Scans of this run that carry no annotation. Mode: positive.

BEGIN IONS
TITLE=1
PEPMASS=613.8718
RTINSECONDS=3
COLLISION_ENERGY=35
523.925 100
487.894 59
END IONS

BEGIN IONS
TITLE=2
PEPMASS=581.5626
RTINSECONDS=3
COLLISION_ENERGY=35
537.028 90
511.917 100
END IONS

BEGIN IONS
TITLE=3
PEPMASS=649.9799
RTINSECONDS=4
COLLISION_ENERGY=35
625.647 100
603.715 91
545.832 39
END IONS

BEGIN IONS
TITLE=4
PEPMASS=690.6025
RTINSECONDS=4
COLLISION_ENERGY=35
654.889 100
END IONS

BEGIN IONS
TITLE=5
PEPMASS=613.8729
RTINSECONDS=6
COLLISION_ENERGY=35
389.086 100
END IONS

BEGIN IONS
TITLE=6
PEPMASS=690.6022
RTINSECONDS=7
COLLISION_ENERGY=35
672.263 100
667.029 52
644.690 52
462.046 56
END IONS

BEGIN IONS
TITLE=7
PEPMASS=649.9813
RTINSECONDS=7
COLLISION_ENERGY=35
602.575 100
END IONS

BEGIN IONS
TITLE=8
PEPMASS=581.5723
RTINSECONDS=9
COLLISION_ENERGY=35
549.811 100
535.348 85
507.868 70
419.127 32
END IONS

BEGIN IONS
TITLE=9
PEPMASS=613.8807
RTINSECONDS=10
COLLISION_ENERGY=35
548.482 100
END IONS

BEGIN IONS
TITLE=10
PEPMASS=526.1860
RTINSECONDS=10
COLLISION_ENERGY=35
520.124 100
506.767 64
486.391 85
481.894 95
END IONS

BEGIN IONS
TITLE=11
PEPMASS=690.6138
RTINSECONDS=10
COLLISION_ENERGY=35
674.779 94
651.782 100
623.336 94
END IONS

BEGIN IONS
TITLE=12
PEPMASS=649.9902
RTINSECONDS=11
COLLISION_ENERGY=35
631.163 66
620.184 100
592.144 44
END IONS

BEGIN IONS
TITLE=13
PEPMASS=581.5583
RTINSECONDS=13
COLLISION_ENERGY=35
545.473 100
END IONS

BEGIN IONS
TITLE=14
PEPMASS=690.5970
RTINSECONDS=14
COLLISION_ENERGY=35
646.373 100
END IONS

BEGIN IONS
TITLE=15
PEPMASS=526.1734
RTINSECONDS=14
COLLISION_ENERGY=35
512.077 40
510.959 80
483.138 100
438.183 70
END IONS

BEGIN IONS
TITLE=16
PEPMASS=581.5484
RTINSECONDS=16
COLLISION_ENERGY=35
550.910 54
491.111 100
480.665 50
END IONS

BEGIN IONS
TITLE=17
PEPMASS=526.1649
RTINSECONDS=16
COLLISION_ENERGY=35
508.938 100
END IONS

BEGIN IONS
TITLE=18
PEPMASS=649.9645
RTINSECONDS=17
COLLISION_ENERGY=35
606.258 100
587.256 88
495.800 60
END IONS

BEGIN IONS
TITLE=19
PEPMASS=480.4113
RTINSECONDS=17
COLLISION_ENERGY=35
465.268 58
462.540 35
454.210 52
453.086 35
442.466 55
417.909 48
414.298 45
408.762 52
318.900 100
END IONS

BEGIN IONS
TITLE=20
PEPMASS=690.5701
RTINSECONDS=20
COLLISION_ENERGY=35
671.491 81
658.213 100
654.499 100
644.367 100
632.857 93
630.728 80
END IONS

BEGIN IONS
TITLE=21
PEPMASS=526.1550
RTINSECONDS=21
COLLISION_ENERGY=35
461.950 100
435.889 64
END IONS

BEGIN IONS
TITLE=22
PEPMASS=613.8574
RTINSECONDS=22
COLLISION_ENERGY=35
606.869 47
590.565 63
570.072 64
553.009 100
534.029 63
349.205 89
END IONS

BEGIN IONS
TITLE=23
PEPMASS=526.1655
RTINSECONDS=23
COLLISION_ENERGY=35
519.181 76
516.387 100
513.915 65
512.188 58
510.906 37
509.105 24
507.949 62
506.838 30
503.113 40
496.408 56
486.321 66
482.993 20
482.176 54
481.050 22
473.421 46
468.970 20
454.104 24
452.908 22
451.913 38
420.122 48
318.329 26
END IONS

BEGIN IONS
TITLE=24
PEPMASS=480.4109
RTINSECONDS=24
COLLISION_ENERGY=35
471.673 61
467.169 92
465.963 21
463.468 18
462.854 73
461.949 29
453.049 27
452.032 29
439.051 63
437.214 63
435.892 94
434.873 25
421.036 46
418.697 17
390.955 100
389.876 100
375.947 23
346.905 25
344.665 30
335.213 27
318.827 25
243.222 25
END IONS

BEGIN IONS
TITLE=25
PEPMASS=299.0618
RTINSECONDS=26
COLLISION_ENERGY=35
293.328 2
291.923 2
285.307 14
284.243 13
282.195 5
280.953 100
270.961 20
269.004 20
263.065 5
257.109 10
254.939 16
254.261 9
252.819 9
239.000 3
237.175 3
229.079 3
224.990 2
219.057 4
217.045 3
216.110 2
215.081 3
200.910 4
136.025 2
END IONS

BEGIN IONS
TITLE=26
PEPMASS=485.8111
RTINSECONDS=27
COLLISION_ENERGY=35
478.408 36
476.583 79
473.222 25
472.185 46
470.932 100
467.909 88
467.087 40
464.886 65
463.916 31
462.488 45
456.922 51
456.150 41
455.061 63
453.406 18
450.777 15
449.671 47
444.847 37
443.059 67
442.185 35
441.078 88
440.133 27
438.507 17
436.274 21
434.915 13
434.175 19
433.307 23
427.484 18
425.761 37
424.930 19
413.833 13
406.687 28
395.906 21
384.218 21
381.817 17
369.929 14
291.123 33
END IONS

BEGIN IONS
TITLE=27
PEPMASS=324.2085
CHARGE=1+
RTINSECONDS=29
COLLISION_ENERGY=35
305.940 4
268.220 100
212.105 3
END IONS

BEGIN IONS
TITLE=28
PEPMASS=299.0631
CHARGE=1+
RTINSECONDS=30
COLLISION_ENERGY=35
285.345 11
280.927 100
255.955 7
253.929 5
252.955 7
249.978 7
239.064 27
199.190 9
143.072 10
END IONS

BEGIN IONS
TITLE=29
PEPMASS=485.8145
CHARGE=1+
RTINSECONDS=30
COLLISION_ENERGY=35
466.404 43
462.739 100
461.073 54
456.704 46
454.098 37
438.983 77
END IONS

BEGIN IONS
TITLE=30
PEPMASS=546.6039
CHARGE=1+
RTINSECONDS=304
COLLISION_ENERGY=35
536.942 73
531.966 23
531.216 20
529.345 31
525.642 15
524.468 21
522.921 25
518.650 62
512.030 89
509.814 15
505.497 25
504.470 20
501.897 28
501.121 41
500.111 100
483.033 47
480.014 15
475.194 15
470.539 28
468.917 18
439.447 25
434.664 15
406.267 29
403.074 17
397.205 21
380.984 34
367.148 18
358.025 17
332.844 20
299.336 17
296.675 17
295.183 56
250.160 36
205.146 18
END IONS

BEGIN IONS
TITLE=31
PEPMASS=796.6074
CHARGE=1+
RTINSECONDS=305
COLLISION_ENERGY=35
750.310 40
513.439 100
END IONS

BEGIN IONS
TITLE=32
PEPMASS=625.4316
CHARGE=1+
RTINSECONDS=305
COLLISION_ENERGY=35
604.376 66
584.494 100
535.730 67
439.559 66
209.344 60
END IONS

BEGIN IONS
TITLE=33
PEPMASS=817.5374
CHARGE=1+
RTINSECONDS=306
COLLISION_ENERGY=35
773.435 100
END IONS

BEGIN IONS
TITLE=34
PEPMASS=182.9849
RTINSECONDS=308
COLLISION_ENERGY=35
165.006 100
162.063 3
155.017 7
154.189 3
147.013 48
138.952 10
128.953 7
123.081 3
110.980 4
104.941 4
98.985 3
68.901 2
END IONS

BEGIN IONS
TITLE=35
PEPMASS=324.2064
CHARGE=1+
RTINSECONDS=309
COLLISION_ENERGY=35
307.101 2
269.140 54
268.131 100
212.102 3
END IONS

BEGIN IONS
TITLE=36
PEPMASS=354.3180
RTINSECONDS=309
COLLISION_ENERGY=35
335.979 3
331.175 40
313.271 100
295.124 6
END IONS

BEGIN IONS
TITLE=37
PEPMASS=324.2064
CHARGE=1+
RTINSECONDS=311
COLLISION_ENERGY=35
268.152 100
212.142 3
END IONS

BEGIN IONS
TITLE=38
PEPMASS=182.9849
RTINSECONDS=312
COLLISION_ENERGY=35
165.059 5
146.975 3
141.858 100
END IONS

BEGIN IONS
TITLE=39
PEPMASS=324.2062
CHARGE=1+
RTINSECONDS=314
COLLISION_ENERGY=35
268.131 100
212.110 4
END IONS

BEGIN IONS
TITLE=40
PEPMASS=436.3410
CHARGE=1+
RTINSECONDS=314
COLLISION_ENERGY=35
431.697 3
391.085 100
END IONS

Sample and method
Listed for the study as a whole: Petroselinum crispum, blank sample
Acquired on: LTQ-FT (Thermo Fisher Scientific)
This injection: treatment: cultivation shelf grown, 34S labeled; organism: Petroselinum crispum; tissue: shoot; cultivar: Paramount
Project: LC-MS analysis of parsley
